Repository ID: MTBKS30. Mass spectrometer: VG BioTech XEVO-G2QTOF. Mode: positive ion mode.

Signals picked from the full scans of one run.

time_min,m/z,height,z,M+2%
5.32,472.271,7.5e2,-,-
5.32,1070.484,7.4e2,1,-
5.32,503.258,6.3e2,-,-
5.32,1201.446,1.2e3,-,-
5.32,433.238,7.4e2,-,-
5.32,1053.486,6.5e2,-,-
5.32,1105.526,4.7e2,-,-
5.32,185.081,8.4e2,-,-
5.32,1087.493,1.1e3,-,-
5.32,397.132,9.6e2,-,-
5.32,443.318,8.2e2,-,-
5.32,215.180,6.9e2,-,-
5.32,239.179,4.8e2,-,-
5.33,452.247,5.5e2,-,-
5.33,1067.474,4.9e2,-,-
5.33,585.237,1.0e3,-,-
5.33,233.194,6.0e2,-,-
5.33,468.250,5.5e2,-,-
5.33,415.228,4.7e2,-,-
5.33,1005.526,1.1e3,-,-
5.33,586.228,5.7e2,-,-
5.33,265.159,1.2e3,-,-
5.33,365.141,6.7e2,-,-
5.33,1071.493,6.1e2,-,-
5.33,1170.469,5.5e2,-,-
5.33,303.232,7.4e2,-,-
5.33,1189.482,6.4e2,-,-
5.33,503.264,6.2e2,-,-
5.34,1005.517,1.1e3,-,-
5.34,1105.504,9.7e2,1,36
5.34,299.166,6.2e2,-,-
5.34,167.071,5.0e2,-,-
5.34,451.252,1.2e3,-,-
5.34,467.247,1.1e3,-,-
5.34,443.280,1.3e3,-,-
5.34,457.298,1.1e3,-,-
5.34,440.290,7.6e2,-,-
5.34,1187.479,1.4e3,-,-
5.34,449.234,1.3e3,-,-
5.34,487.262,8.2e2,-,-
5.34,548.319,5.2e2,-,-
5.34,569.242,1.4e3,1,-
5.34,1006.524,8.0e2,-,-
5.34,267.180,6.8e2,-,-
5.35,486.257,1.4e3,-,-
5.35,467.239,1.1e3,1,-
5.35,311.202,1.0e3,-,-
5.35,591.277,5.9e2,1,-
5.35,239.178,5.9e2,-,-
5.35,407.261,5.2e2,1,-
5.35,425.268,5.2e2,-,-
5.35,1089.495,1.1e3,-,-
5.35,687.339,6.9e2,-,-
5.35,1071.503,6.2e2,1,-
5.35,1169.459,6.0e2,-,-
5.35,301.216,1.6e3,1,-
5.35,421.274,1.3e3,-,-
5.35,267.175,9.9e2,-,-
5.35,409.168,6.5e2,-,-
5.35,139.075,9.1e2,-,-
5.35,1188.487,7.6e2,-,-
5.35,449.226,6.2e2,-,-
5.35,552.239,5.7e2,1,-
5.35,469.243,5.6e2,1,-
5.36,151.075,1.2e3,-,-
5.36,484.315,6.7e2,-,-
5.36,247.167,5.7e2,-,-
5.36,141.091,4.6e2,-,-
5.36,285.185,1.4e3,-,-
5.36,1005.508,6.8e2,1,-
5.36,1188.470,6.6e2,-,-
5.36,547.199,7.8e2,-,-
5.36,501.313,7.5e2,-,-
5.36,436.259,6.4e2,-,-
5.36,175.147,5.0e2,-,-
5.36,301.220,1.4e3,-,-
5.36,203.180,8.8e2,-,-
5.36,454.268,6.3e2,-,-
5.36,406.281,4.9e2,-,-
5.36,437.269,5.1e2,-,-
5.36,472.278,1.4e3,-,-
5.36,725.376,1.0e3,-,-
5.36,314.140,6.8e2,1,-
5.36,440.281,5.0e2,-,-
5.37,490.283,6.9e2,-,-
5.37,454.272,6.0e2,-,-
5.37,440.294,5.8e2,-,-
5.37,342.150,4.9e2,-,-
5.37,725.393,7.5e2,-,-
5.37,609.304,6.8e2,-,-
5.37,257.195,5.0e2,-,-
5.37,552.248,6.5e2,-,-
5.37,467.233,6.4e2,-,-
5.37,444.314,6.1e2,-,-
5.37,652.244,5.8e2,-,-
5.37,1089.517,4.9e2,-,-
5.37,567.216,5.2e2,-,-
5.37,342.154,6.9e2,-,-
5.37,287.237,6.1e2,-,-
5.38,605.367,1.3e3,-,-
5.38,469.248,9.8e2,-,-
5.38,725.369,7.5e2,-,-
5.38,265.158,4.6e2,-,-
5.38,221.189,9.4e2,-,-
5.38,389.284,7.9e2,-,-
5.38,740.323,7.1e2,-,-
5.38,330.251,5.4e2,-,-
5.38,426.307,1.2e3,-,-
5.38,257.187,5.4e2,-,-
5.38,305.242,5.0e2,-,-
5.38,239.180,4.9e2,-,-
5.38,487.267,8.1e2,1,-
5.38,605.371,1.4e3,1,-
5.38,311.237,1.2e3,-,-
5.38,444.319,9.0e2,-,-
5.38,201.164,5.8e2,-,-
5.38,435.241,4.6e2,-,-
5.39,623.383,9.0e2,1,-
5.39,587.357,5.7e2,-,-
5.39,111.020,5.3e2,-,-
5.39,283.171,5.2e2,-,-
5.39,740.347,9.7e2,-,-
5.39,785.435,8.5e2,-,-
5.39,740.335,9.6e2,-,-
5.39,158.961,5.8e2,-,-
5.39,453.254,6.1e2,-,-
5.40,551.249,8.0e2,-,-
5.40,293.215,4.6e2,-,-
5.40,127.039,6.8e2,-,-
5.40,805.360,4.6e2,-,-
5.40,784.407,1.1e3,1,-
5.40,231.052,6.8e2,-,-
5.40,591.286,5.0e2,-,-
5.41,255.211,1.3e3,-,-
5.41,749.393,8.3e2,-,-
5.41,719.331,7.4e2,-,-
5.41,749.360,6.3e2,-,-
5.41,805.340,8.8e2,-,-
5.41,406.281,6.9e2,-,-
5.41,339.107,6.2e2,-,-
5.41,812.451,6.1e2,1,-
5.41,483.233,5.8e2,-,-
5.41,739.351,5.3e2,-,-
5.41,567.213,4.8e2,-,-
5.41,504.274,1.4e3,-,-
5.41,409.164,8.3e2,-,-
5.41,502.324,7.8e2,-,-
5.41,784.427,7.4e2,-,-
5.41,529.185,5.7e2,-,-
5.41,1314.595,5.3e2,-,-
5.41,175.149,5.2e2,-,-
5.41,1336.592,4.8e2,-,-
5.41,187.097,8.9e2,-,-
5.41,1313.554,7.8e2,-,-
5.41,273.222,6.6e2,-,-
5.41,435.264,5.5e2,-,-
5.41,558.289,5.5e2,-,-
5.41,784.411,1.4e3,-,-
5.42,1336.623,8.5e2,-,-
5.42,549.191,6.4e2,-,-
5.42,253.195,7.9e2,-,-
5.42,435.247,7.6e2,-,-
5.42,710.309,5.7e2,-,-
5.42,451.250,5.1e2,-,-
5.42,239.176,4.7e2,-,-
5.42,459.313,9.9e2,-,-
5.42,1271.664,7.2e2,-,-
5.42,285.220,7.1e2,-,-
5.42,329.250,6.8e2,-,-
5.42,1335.649,5.6e2,-,-
5.42,487.250,5.3e2,-,-
5.42,301.218,5.0e2,-,-
5.42,690.354,8.0e2,-,-
5.42,432.221,5.7e2,-,-
5.42,1337.618,6.5e2,-,-
5.42,1120.550,5.9e2,-,-
5.42,1089.491,5.8e2,-,-
5.42,592.284,5.5e2,-,-
5.42,1352.622,5.2e2,-,-
5.42,311.239,4.7e2,-,-
5.43,1335.605,1.2e3,-,-
5.43,1049.465,6.9e2,-,-
5.43,1331.602,4.9e2,1,-
5.43,709.309,1.4e3,-,-
5.43,283.206,9.7e2,-,-
5.43,548.257,7.1e2,-,-
5.43,339.114,5.6e2,-,-
5.43,1119.573,5.1e2,-,-
5.43,671.347,5.0e2,1,-
5.43,1165.421,1.3e3,-,-
5.43,529.192,1.3e3,-,-
5.43,365.143,9.9e2,-,-
5.43,408.265,8.2e2,-,-
5.43,1370.648,7.7e2,1,-
5.43,454.266,6.3e2,-,-
5.43,1169.446,6.1e2,-,-
5.43,1351.607,1.4e3,-,-
5.43,143.070,1.0e3,-,-
5.43,1089.518,7.6e2,-,-
5.43,413.214,6.5e2,-,-
5.43,590.281,6.0e2,1,-
5.43,1251.635,5.7e2,1,-
5.44,749.377,1.0e3,-,-
5.44,409.162,7.4e2,-,-
5.44,1205.490,5.0e2,-,-
5.44,1089.489,6.5e2,1,-
5.44,1167.425,6.5e2,-,-
5.44,453.270,1.1e3,-,-
5.44,301.216,6.3e2,-,-
5.44,1071.499,1.3e3,-,-
5.44,1169.471,7.2e2,1,47
5.44,1129.409,5.1e2,1,-
5.44,1106.506,4.9e2,-,-
5.44,255.209,6.7e2,-,-
5.44,827.441,4.8e2,1,-
5.45,453.264,1.3e3,-,-
5.45,1151.453,7.1e2,-,-
5.45,1106.493,5.9e2,-,-
5.45,1462.605,4.7e2,-,-
5.45,435.254,1.2e3,-,-
5.45,1193.467,8.8e2,-,-
5.45,1049.452,8.6e2,-,-
5.45,1105.522,7.2e2,-,-
5.45,1102.546,4.6e2,-,-
5.45,409.173,8.6e2,-,-
5.45,1152.467,8.5e2,-,-
5.45,1270.661,7.9e2,-,-
5.45,549.212,7.7e2,-,-
5.45,1201.978,7.6e2,-,-
5.45,1053.481,7.2e2,-,-
5.45,1153.489,6.1e2,-,-
5.45,535.230,4.9e2,-,-
5.45,444.314,4.7e2,-,-
5.45,1168.439,4.7e2,-,-
5.45,1124.507,1.0e3,-,-
5.45,1005.528,7.6e2,-,-
5.45,1454.095,5.3e2,-,-
5.45,379.123,4.8e2,-,-
5.45,529.188,1.1e3,-,-
5.45,586.218,9.0e2,-,-
5.45,255.214,7.5e2,-,-
5.45,1289.664,5.8e2,-,-
5.45,1107.503,4.8e2,-,-
5.46,1167.424,8.9e2,-,-
5.46,1072.507,7.6e2,-,-
5.46,1185.450,1.4e3,-,-
5.46,171.092,7.5e2,-,-
5.46,1068.486,6.1e2,-,-
5.46,1462.088,6.1e2,1,-
5.46,1152.969,6.0e2,-,-
5.46,1202.963,5.8e2,-,-
5.46,1053.503,5.5e2,1,-
5.46,586.247,5.2e2,-,-
5.46,989.497,4.7e2,-,-
5.46,567.218,9.6e2,-,-
5.46,1023.531,8.9e2,-,-
5.46,1049.465,7.1e2,1,-
5.46,1169.467,6.9e2,-,-
5.46,501.332,4.9e2,-,-
5.46,505.271,1.5e3,-,-
5.46,1067.467,1.5e3,-,-
5.46,549.204,1.0e3,1,-
5.46,469.253,9.0e2,-,-
5.46,895.327,4.7e2,-,-
5.46,287.237,8.8e2,-,-
5.46,1493.566,6.3e2,-,-
5.46,1452.603,4.7e2,2,-
5.47,435.256,9.4e2,-,-
5.47,281.154,7.7e2,-,-
5.47,413.212,5.7e2,-,-
5.47,1444.569,4.7e2,-,-
5.47,1152.471,9.9e2,-,-
5.47,124.084,9.6e2,-,-
5.47,1068.472,8.2e2,-,-
5.47,285.217,5.0e2,-,-
5.47,1167.439,1.5e3,-,-
5.47,1192.955,1.1e3,-,-
5.47,1349.574,8.6e2,-,-
5.47,1161.993,8.4e2,1,-
5.47,1152.451,8.1e2,-,-
5.47,737.322,6.6e2,-,-
5.47,1461.588,5.2e2,-,-
5.47,1193.940,4.9e2,-,-
5.47,487.262,1.1e3,-,-
5.47,1072.491,5.2e2,-,-
5.47,827.444,5.0e2,-,-
5.47,1087.498,1.2e3,1,-
5.47,432.223,6.7e2,-,-
5.47,151.075,1.0e3,-,-
5.47,1192.452,8.9e2,-,-
5.47,1462.613,4.9e2,-,-
5.48,1087.478,1.4e3,1,-
5.48,1201.935,6.5e2,-,-
5.48,1006.526,6.2e2,-,-
5.48,1168.438,5.5e2,1,-
5.48,618.259,5.4e2,-,-
5.48,314.139,4.7e2,-,-
5.48,586.225,1.2e3,-,-
5.48,1041.544,9.7e2,-,-
5.48,1124.495,7.6e2,-,-
5.48,1493.060,6.7e2,1,-
5.48,1005.501,6.7e2,-,-
5.48,95.085,6.2e2,-,-
5.48,1493.551,5.4e2,-,-
5.48,409.171,5.4e2,-,-
5.48,652.240,1.1e3,1,-
5.48,1153.474,8.8e2,-,-
5.48,1201.978,7.9e2,-,-
5.48,567.223,5.5e2,-,-
5.48,1186.454,5.3e2,-,-
5.48,365.138,5.2e2,-,-
5.48,305.246,1.1e3,-,-
5.48,1005.517,9.4e2,-,-
5.48,1041.525,6.6e2,-,-
5.48,1462.585,6.1e2,-,-
5.48,398.140,5.2e2,-,-
5.48,1196.979,5.0e2,-,-
5.48,1368.620,1.4e3,1,-
5.48,285.220,8.6e2,-,-
5.48,405.282,7.2e2,-,-
5.48,1067.488,6.4e2,-,-
5.48,215.181,6.0e2,-,-
5.48,1206.467,5.2e2,-,-
5.48,451.244,5.1e2,-,-
5.49,707.361,9.9e2,-,-
5.49,505.262,9.1e2,-,-
5.49,1042.540,7.2e2,-,-
5.49,1197.507,6.3e2,1,-
5.49,1050.448,5.7e2,-,-
5.49,869.440,5.2e2,-,-
5.49,1152.951,4.9e2,-,-
5.49,1368.589,1.0e3,-,-
5.49,1197.475,6.5e2,2,-
5.49,406.206,1.2e3,-,-
5.49,1161.478,6.9e2,-,-
5.49,652.251,6.8e2,-,-
5.49,1129.413,5.4e2,-,-
5.49,1168.447,5.2e2,-,-
5.49,576.286,7.3e2,-,-
5.49,444.319,6.6e2,-,-
5.49,1492.563,5.1e2,-,-
5.49,1196.993,4.8e2,-,-
5.49,1050.463,4.7e2,-,-
5.49,1201.958,1.2e3,-,-
5.49,705.346,1.1e3,-,-
5.49,1041.542,1.0e3,-,-
5.49,1185.434,9.3e2,1,-
5.49,255.211,6.8e2,-,-
5.49,205.071,6.1e2,-,-
5.49,1183.950,5.4e2,-,-
5.50,187.060,5.1e2,-,-
5.50,548.209,1.2e3,-,-
5.50,406.213,1.0e3,-,-
5.50,1193.579,8.4e2,1,28
5.50,1462.069,6.9e2,-,-
5.50,1129.398,6.4e2,-,-
5.50,175.148,5.4e2,-,-
5.50,1461.600,4.9e2,-,-
5.50,1205.474,1.4e3,-,-
5.50,215.180,1.1e3,-,-
5.50,639.187,6.2e2,-,-
5.50,442.312,5.9e2,-,-
5.50,1023.514,5.2e2,-,-
5.50,935.401,4.7e2,-,-
5.50,1024.534,5.3e2,-,-
5.50,171.095,5.1e2,-,-
5.50,107.085,9.9e2,-,-
5.50,1185.468,9.6e2,-,-
5.50,1205.442,8.4e2,-,-
5.50,426.314,5.1e2,-,-
5.50,432.229,4.7e2,-,-
5.50,1068.488,4.7e2,-,-
5.51,1193.556,1.3e3,-,-
5.51,407.293,1.2e3,1,-
5.51,469.247,8.2e2,-,-
5.51,1005.534,6.5e2,-,-
5.51,594.295,4.8e2,-,-
5.51,469.256,7.7e2,-,-
5.51,1493.073,6.5e2,2,-
5.51,1152.455,6.1e2,-,-
5.51,1193.956,5.8e2,-,-
5.51,1042.547,5.6e2,-,-
5.51,1205.454,1.2e3,-,-
5.51,706.353,1.0e3,-,-
5.51,1124.501,8.5e2,-,-
5.51,1031.509,7.8e2,-,-
5.51,1161.464,5.6e2,2,-
5.51,1365.595,1.4e3,1,-
5.51,413.212,5.8e2,-,-
5.51,767.390,5.2e2,-,-
5.51,159.117,5.1e2,-,-
5.51,1087.498,8.0e2,-,-
5.51,567.204,7.0e2,-,-
5.51,421.274,5.9e2,-,-
5.51,267.208,5.8e2,-,-
5.51,1049.435,4.6e2,-,-
5.51,1202.957,9.5e2,-,-
5.51,398.129,5.8e2,-,-
5.51,1347.585,5.3e2,1,58
5.52,1193.450,7.9e2,-,-
